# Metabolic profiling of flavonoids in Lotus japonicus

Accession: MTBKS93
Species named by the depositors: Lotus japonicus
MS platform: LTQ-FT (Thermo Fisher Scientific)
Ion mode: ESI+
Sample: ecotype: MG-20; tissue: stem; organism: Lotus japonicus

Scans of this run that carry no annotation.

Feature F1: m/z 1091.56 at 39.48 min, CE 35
944.95   100
615.15   65
457.18   44
438.98   36
439.17   36
421.27   25
764.69   24
764.97   22
782.78   14
753.04   13
596.96   12
597.26   11
927.97   11
910.80   11

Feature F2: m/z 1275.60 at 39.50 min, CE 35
791.41   100
792.37   33
1129.43   7
793.39   5
967.55   4
1130.48   4
967.37   3
967.20   3
507.12   3
506.93   3
773.37   2

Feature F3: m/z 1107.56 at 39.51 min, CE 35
615.14   100
1051.50   90
439.14   72
457.17   67
421.22   65
961.03   51
632.96   42
597.17   30
1091.56   28
1091.29   24
675.23   19
632.65   18
455.03   18
1077.64   17

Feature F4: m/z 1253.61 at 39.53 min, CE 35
1107.00   100
615.06   53
615.29   51
633.00   45
632.74   31
457.14   30
439.23   29
597.03   18
597.30   16
421.15   15
421.36   15
650.90   15
782.75   10
579.24   10

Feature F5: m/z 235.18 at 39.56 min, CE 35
85.91   100
86.91   6

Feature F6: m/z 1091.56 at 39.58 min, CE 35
945.01   100
615.13   88
457.04   50
457.31   37
439.06   36
764.76   33
421.27   27
928.82   23
944.43   23
597.21   20
783.11   19
633.00   19
928.99   17
620.77   15

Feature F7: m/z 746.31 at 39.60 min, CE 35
711.09   100
535.05   24
693.12   7
712.08   5
517.13   4
516.92   4
359.11   2
728.78   2

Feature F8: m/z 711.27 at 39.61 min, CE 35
517.11   100
499.08   60
267.09   37
359.17   26
518.09   26
285.11   21
500.02   15
341.15   14
425.13   11
383.13   10
360.19   10
481.07   9
693.00   9
535.03   9

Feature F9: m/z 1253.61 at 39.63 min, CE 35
615.10   100
1106.79   88
1107.11   87
632.87   61
457.24   50
439.17   48
650.83   25
421.15   20
782.87   20
597.07   19
796.86   17
620.96   15
782.60   15
579.35   11

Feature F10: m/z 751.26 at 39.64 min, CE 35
575.14   100
576.15   25
733.15   16
399.13   11
617.17   8
557.18   6
734.18   6
577.19   5
400.12   4
587.32   3
441.09   3
618.31   3
715.12   3
706.10   2

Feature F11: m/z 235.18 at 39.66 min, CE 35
85.91   100
86.91   5

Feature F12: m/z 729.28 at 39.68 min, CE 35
692.91   100
414.98   59
662.81   29
693.80   22
697.08   16
416.00   15
444.92   11
644.90   11
572.00   10
540.05   10
572.27   9
698.02   9
663.82   8
572.91   5

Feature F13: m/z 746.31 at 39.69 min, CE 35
711.14   100
535.13   18
517.16   5
693.06   4

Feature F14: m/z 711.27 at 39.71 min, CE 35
517.17   100
499.10   77
267.06   33
359.09   24
518.13   21
500.10   15
285.27   14
285.05   13
425.15   12
341.18   12
268.00   9
481.05   7
268.18   7
535.16   7

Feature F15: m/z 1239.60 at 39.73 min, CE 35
615.15   100
632.87   48
457.09   48
439.14   40
1106.93   34
1107.21   31
421.21   31
650.88   29
597.26   28
764.88   18
616.18   16
579.20   16
782.70   14
768.87   11

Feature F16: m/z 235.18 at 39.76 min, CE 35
85.96   100
86.96   7

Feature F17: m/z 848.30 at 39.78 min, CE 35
456.41   100
456.79   84
486.91   62
618.46   61
486.58   43
439.00   40
469.00   33
355.07   32
420.97   29
648.90   25
450.93   25
421.17   25
486.11   24
468.66   23

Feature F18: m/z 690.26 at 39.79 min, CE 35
388.97   100
371.08   83
357.05   77
329.09   31
657.23   16
389.97   16
371.92   14
339.06   14
358.09   12
372.16   12
219.00   11
658.16   8
672.98   7
299.99   6

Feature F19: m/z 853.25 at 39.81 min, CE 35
689.10   100
690.12   36
805.07   35
835.14   31
656.04   17
657.04   14
836.14   13
806.07   12
806.26   12
691.04   7
671.19   7
658.08   7
493.05   6
806.64   6

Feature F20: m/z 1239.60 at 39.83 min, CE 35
615.17   100
457.14   69
632.84   64
597.24   55
439.29   51
439.03   51
633.17   42
421.25   42
597.01   36
1107.05   32
616.22   26
1107.36   22
579.27   21
440.23   18

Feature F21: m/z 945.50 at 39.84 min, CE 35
615.14   100
457.06   63
632.69   42
632.98   42
813.17   42
439.18   40
812.94   37
597.15   32
421.25   30
616.26   20
650.81   16
927.23   15
926.18   14
633.43   13

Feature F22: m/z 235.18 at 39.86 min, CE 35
85.91   100
86.87   6

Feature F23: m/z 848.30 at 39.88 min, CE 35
456.37   100
486.72   91
456.80   87
618.55   73
469.07   68
618.75   67
618.37   63
438.97   62
421.13   54
829.69   45
354.95   45
648.90   45
450.84   40
486.24   38

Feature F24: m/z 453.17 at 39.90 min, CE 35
291.00   100
291.98   8
166.95   6
273.01   4

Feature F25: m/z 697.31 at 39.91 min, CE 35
665.01   100
678.98   11
677.99   5
665.97   5
333.05   3
677.44   3
679.99   3
646.04   2
334.09   2

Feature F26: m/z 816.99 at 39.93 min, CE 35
439.89   100
437.88   45
441.85   33
345.86   20
440.83   16
533.82   14
438.90   11
343.92   11
241.96   8
347.82   8
442.79   7
457.29   6
243.99   6
531.76   5

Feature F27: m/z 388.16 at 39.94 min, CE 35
334.95   100
230.96   74
248.83   45
213.07   35
352.77   22
126.96   18
368.06   16
335.93   16
317.01   14
188.99   10
266.01   9
248.00   8
232.00   8
214.03   7

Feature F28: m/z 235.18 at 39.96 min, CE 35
85.95   100
86.90   6

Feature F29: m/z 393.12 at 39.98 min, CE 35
349.09   100
350.08   17
307.09   6
331.05   3

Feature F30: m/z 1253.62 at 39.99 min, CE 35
1106.92   100
615.19   73
632.99   48
439.19   48
457.26   33
457.01   33
632.71   26
813.01   23
1233.05   19
1107.95   18
597.14   17
578.97   16
421.28   16
571.12   15

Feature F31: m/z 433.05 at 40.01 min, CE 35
388.92   100
347.01   33
389.88   9
287.03   9
347.96   4
225.93   3

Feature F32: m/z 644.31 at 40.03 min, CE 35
609.05   100
447.04   52
626.80   38
464.70   36
626.44   30
285.09   22
625.97   11
625.04   8
272.95   7
601.07   6
457.91   5
436.78   5
599.26   4
438.32   4

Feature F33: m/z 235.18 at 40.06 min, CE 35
85.91   100
86.95   4

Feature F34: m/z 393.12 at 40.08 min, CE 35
349.08   100
350.08   15
307.08   6
331.09   3

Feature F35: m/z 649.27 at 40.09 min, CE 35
487.22   100
605.21   39
488.22   26
443.20   18
606.20   12
631.24   5
444.20   5
489.17   5
365.08   5
607.33   4
325.12   3
439.05   3
421.07   3
607.11   2

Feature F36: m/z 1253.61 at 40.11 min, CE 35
1106.93   100
615.04   56
632.82   34
457.15   32
439.13   28
597.22   21
421.27   21
651.11   14
782.83   12
620.91   8
650.83   8
1107.95   8
882.40   7
764.64   7

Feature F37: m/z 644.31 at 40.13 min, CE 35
609.13   100
447.10   56
626.76   37
464.93   31
464.66   30
626.34   27
285.21   14
284.97   12
601.22   8
332.99   8
625.15   6
272.90   6
273.13   5
612.90   5

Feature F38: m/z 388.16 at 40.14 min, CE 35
334.87   100
230.91   63
212.96   32
248.92   25
335.91   18
352.83   17
126.87   16
188.95   9
316.99   8
265.95   8
248.05   7
231.92   7
144.98   4
213.95   4

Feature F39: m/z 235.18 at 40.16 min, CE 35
85.93   100
86.95   5

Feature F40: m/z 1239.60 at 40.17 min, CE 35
868.99   100
615.21   86
632.87   70
614.92   66
457.15   58
633.18   48
870.06   48
614.73   46
869.35   43
632.56   41
439.03   30
597.23   29
439.30   27
421.31   27

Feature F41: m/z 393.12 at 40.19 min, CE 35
349.05   100
350.06   19
307.07   8
270.92   3
331.05   3

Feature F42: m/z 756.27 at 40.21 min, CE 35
341.04   100
606.56   50
606.90   40
325.06   13
344.92   13
588.70   13
323.18   13
589.02   12
322.96   11
291.06   10
357.12   9
737.05   9
699.26   8
234.89   8

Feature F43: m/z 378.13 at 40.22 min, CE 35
309.91   100
360.00   55
175.03   16
310.93   14
308.86   14
360.96   7
331.99   5
307.88   3
307.63   2
158.01   2
176.08   2

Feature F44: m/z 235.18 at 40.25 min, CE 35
85.90   100
86.94   6
194.86   2

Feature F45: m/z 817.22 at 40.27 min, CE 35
654.87   100
439.91   63
441.91   44
440.89   18
345.90   11
437.93   10
438.91   7
368.89   7
347.92   7
241.99   7
533.91   6
798.82   5
535.99   5
287.06   5

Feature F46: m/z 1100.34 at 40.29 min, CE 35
665.22   100
1043.34   28
647.19   26
1083.50   24
1083.28   21
1083.71   20
485.19   18
607.15   13
892.14   9
892.55   9
668.04   8
1055.18   8
339.05   7
514.11   7

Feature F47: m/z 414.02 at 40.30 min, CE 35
372.75   100
369.86   52
297.91   31
328.77   27
344.85   11
371.64   6
371.88   5
369.00   5
385.56   5
310.90   4
346.04   4
345.83   3
370.97   3
395.01   3

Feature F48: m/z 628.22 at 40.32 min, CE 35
273.01   100
434.82   47
399.00   34
610.74   28
416.88   26
381.06   17
556.91   17
339.05   12
496.89   12
296.98   12
297.17   10
574.93   9
538.89   9
314.94   8

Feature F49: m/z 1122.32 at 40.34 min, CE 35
1065.60   100
1066.54   34
1105.55   24
690.09   10
1106.64   10
976.07   10
976.29   9
994.50   7
977.20   6
833.02   5
1037.49   5
995.50   4
863.43   4
1095.54   4

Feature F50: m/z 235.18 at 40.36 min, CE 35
85.94   100
86.90   6

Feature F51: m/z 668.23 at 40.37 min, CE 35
505.99   100
469.93   41
487.99   27
650.00   24
452.05   18
547.99   18
613.96   10
631.97   10
635.12   9
632.91   9
634.77   7
651.10   6
510.03   6
493.27   5

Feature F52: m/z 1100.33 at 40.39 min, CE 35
665.23   100
667.97   36
505.95   29
1083.50   24
506.16   22
1043.36   22
1043.16   19
647.18   18
469.79   13
485.13   12
470.04   12
892.18   12
452.14   12
488.18   10

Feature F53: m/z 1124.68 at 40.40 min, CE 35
1065.58   100
1066.54   59
1067.55   22
1105.56   22
976.15   16
690.13   16
1106.59   15
977.14   14
833.14   11
691.14   8
834.10   6
994.51   6
1107.39   5
1037.58   5

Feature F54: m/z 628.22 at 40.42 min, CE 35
273.04   100
434.87   60
399.00   44
610.85   31
556.89   29
416.88   28
610.58   27
381.01   22
339.00   17
496.94   16
296.97   16
274.01   15
538.99   15
574.95   12

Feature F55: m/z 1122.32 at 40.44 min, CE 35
1065.58   100
976.14   30
1105.59   26
1066.47   23
690.14   22
833.04   15
977.10   14
691.17   8
687.04   8
1106.54   7
994.54   7
936.02   6
834.09   5
401.08   5

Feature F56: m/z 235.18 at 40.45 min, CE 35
85.95   100
86.91   7

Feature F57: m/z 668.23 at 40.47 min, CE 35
505.93   100
470.03   61
488.01   35
650.04   22
452.05   21
635.14   19
510.13   14
548.04   13
632.00   13
613.98   7
632.87   6
636.17   6
633.11   6
649.18   5

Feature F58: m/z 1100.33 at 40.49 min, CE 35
665.22   100
505.96   36
1083.48   31
667.95   27
647.35   25
647.12   24
1043.36   20
892.28   11
607.22   10
485.12   10
469.95   10
485.74   9
485.91   8
1055.35   8

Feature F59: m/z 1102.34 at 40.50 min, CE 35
665.19   100
1043.32   40
666.17   33
647.22   28
506.01   26
667.86   24
1083.36   23
1083.70   22
669.04   21
1084.52   20
1044.35   19
485.21   17
892.41   15
507.01   15

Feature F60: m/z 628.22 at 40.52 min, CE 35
272.96   100
398.97   58
434.85   53
610.75   34
416.99   30
557.02   28
381.01   24
416.70   23
339.04   21
496.94   19
297.04   15
575.00   11
592.82   10
539.00   10

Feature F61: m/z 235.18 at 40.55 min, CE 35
85.88   100
86.91   6

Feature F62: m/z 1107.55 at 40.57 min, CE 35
1051.48   100
924.16   57
923.92   54
615.10   51
1087.79   46
1088.13   37
457.15   31
439.32   26
1091.50   25
1078.44   25
597.22   23
439.05   23
421.25   20
762.03   19

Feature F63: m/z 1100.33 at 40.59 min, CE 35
665.15   100
1043.41   35
647.21   30
1083.56   23
607.23   13
485.20   12
892.34   12
1055.23   11
892.10   11
486.25   11
834.28   9
1083.07   9
646.86   8
937.31   7

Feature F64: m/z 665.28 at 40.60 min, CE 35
633.06   100
647.09   52
634.13   40
493.96   40
605.14   30
508.03   25
432.95   20
615.09   15
450.14   14
476.06   13
287.00   12
606.11   12
648.08   11
494.89   10

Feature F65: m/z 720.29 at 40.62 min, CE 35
472.18   100
454.10   48
702.07   36
473.14   27
455.09   21
436.05   13
666.15   12
703.04   12
701.17   8
684.01   7
665.86   7
408.09   7
661.12   7
667.10   6

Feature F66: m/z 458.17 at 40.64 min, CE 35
282.02   100
159.01   44
335.05   23
283.00   19
373.96   9
159.98   6
439.04   5
197.99   4
440.00   4
440.17   4
356.10   3
179.96   3
441.09   3
214.80   2

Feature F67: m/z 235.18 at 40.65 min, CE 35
85.95   100
86.95   6

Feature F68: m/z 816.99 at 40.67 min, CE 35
439.87   100
441.90   44
437.86   34
345.94   24
440.96   17
343.96   13
533.92   11
438.97   9
442.92   7
457.73   7
535.93   7
241.95   6
443.91   6
618.90   5

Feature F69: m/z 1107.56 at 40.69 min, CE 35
1051.57   100
1078.55   36
1091.61   35
615.23   30
949.40   17
1077.77   16
633.03   13
632.83   13
457.29   13
597.24   13
614.78   12
421.06   11
1087.99   11
1079.76   11

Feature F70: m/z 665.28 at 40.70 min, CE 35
647.06   100
633.08   25
615.06   11
648.02   9
634.06   9
493.97   7
604.98   6
605.20   6
508.08   5
432.97   4
628.96   3
494.96   3
629.18   3
476.11   3

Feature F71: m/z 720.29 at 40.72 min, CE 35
472.11   100
454.13   39
702.08   27
473.05   21
455.09   18
666.18   14
436.16   12
702.99   9
408.17   9
437.10   8
667.14   7
648.14   7
634.06   5
684.18   5

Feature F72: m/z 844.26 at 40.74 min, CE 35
825.96   100
826.97   44
485.96   42
796.04   17
813.92   12
796.96   7
486.91   7
795.68   6
814.91   5
833.81   5
711.86   4
712.13   4
468.03   4
815.08   4

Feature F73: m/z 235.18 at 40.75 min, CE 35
85.91   100
86.89   6

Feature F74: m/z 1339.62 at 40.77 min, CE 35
1192.95   100
615.03   50
615.30   50
632.87   37
439.23   28
457.09   27
439.01   23
813.12   20
812.91   20
597.25   18
421.36   14
620.91   13
651.03   13
421.16   12

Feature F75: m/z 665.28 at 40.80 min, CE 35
647.05   100
615.10   10
648.01   7
629.00   2

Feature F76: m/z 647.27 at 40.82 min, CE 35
615.10   100
616.05   33
629.01   6
629.24   6
303.05   4
630.33   2

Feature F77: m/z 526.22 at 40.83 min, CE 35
494.09   100
495.07   25

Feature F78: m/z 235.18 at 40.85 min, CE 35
85.91   100
86.91   6

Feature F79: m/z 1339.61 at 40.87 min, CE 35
1192.96   100
615.17   80
614.92   71
632.91   68
457.30   41
457.07   40
854.86   34
812.83   32
813.07   31
1192.47   29
650.92   27
597.17   23
421.12   21
439.13   21

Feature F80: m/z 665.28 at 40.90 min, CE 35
647.04   100
615.14   11
648.01   6
629.09   3
337.04   2

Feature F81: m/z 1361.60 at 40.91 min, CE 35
833.42   100
1317.50   99
877.32   80
1318.47   67
834.40   46
878.35   35
1319.42   19
1319.75   14
791.28   11
791.48   11
835.29   10
835.49   9
792.38   7
879.33   6

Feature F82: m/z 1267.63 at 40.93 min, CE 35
1120.89   100
599.15   60
616.87   49
423.27   44
581.25   32
441.22   29
440.89   18
634.90   11
778.70   11
797.04   10
1248.51   10
605.00   9
779.10   9
1217.49   8

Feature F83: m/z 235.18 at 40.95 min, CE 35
85.92   100
86.93   6

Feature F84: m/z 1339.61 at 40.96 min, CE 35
1192.99   100
615.13   83
632.92   69
813.06   36
597.27   32
457.31   31
457.02   29
439.15   24
812.78   22
597.00   20
650.78   20
632.37   18
421.18   17
855.05   14

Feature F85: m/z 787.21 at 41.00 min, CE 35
624.83   100
338.83   13
339.02   13
287.03   12
625.75   10
767.14   5
768.96   5
766.91   4
321.16   3
767.95   3
713.04   3
320.91   3
320.74   3
755.29   3

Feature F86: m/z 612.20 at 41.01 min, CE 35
449.16   100
398.18   81
304.95   42
397.12   39
448.19   34
578.18   25
450.12   21
593.78   20
399.15   19
195.05   15
196.00   10
437.10   9
366.01   9
366.21   9

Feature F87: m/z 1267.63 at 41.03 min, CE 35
1120.99   100
599.09   55
616.91   49
581.19   38
423.24   33
441.11   24
598.52   16
796.92   11
634.93   11
1240.14   10
405.22   10
778.81   9
1247.29   9
1120.23   8

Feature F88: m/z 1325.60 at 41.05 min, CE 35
615.14   100
632.93   71
457.18   41
439.14   36
597.19   31
1193.00   30
854.83   28
632.43   26
1192.75   25
421.39   22
650.95   17
944.87   16
579.22   15
650.68   14

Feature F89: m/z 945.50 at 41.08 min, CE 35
615.13   100
457.09   76
632.92   51
439.14   50
812.96   36
597.16   33
421.26   21
650.75   14
579.17   12
798.07   10
616.80   9
617.94   6
797.00   6
403.22   5

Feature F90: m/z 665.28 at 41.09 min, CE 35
647.06   100
648.06   17
615.10   12
632.92   3
616.06   3

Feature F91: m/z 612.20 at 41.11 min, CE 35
305.05   100
449.14   90
398.21   84
593.79   51
448.11   44
397.21   38
578.23   30
450.13   17
399.15   16
437.12   15
194.91   14
436.10   11
369.18   11
366.19   11
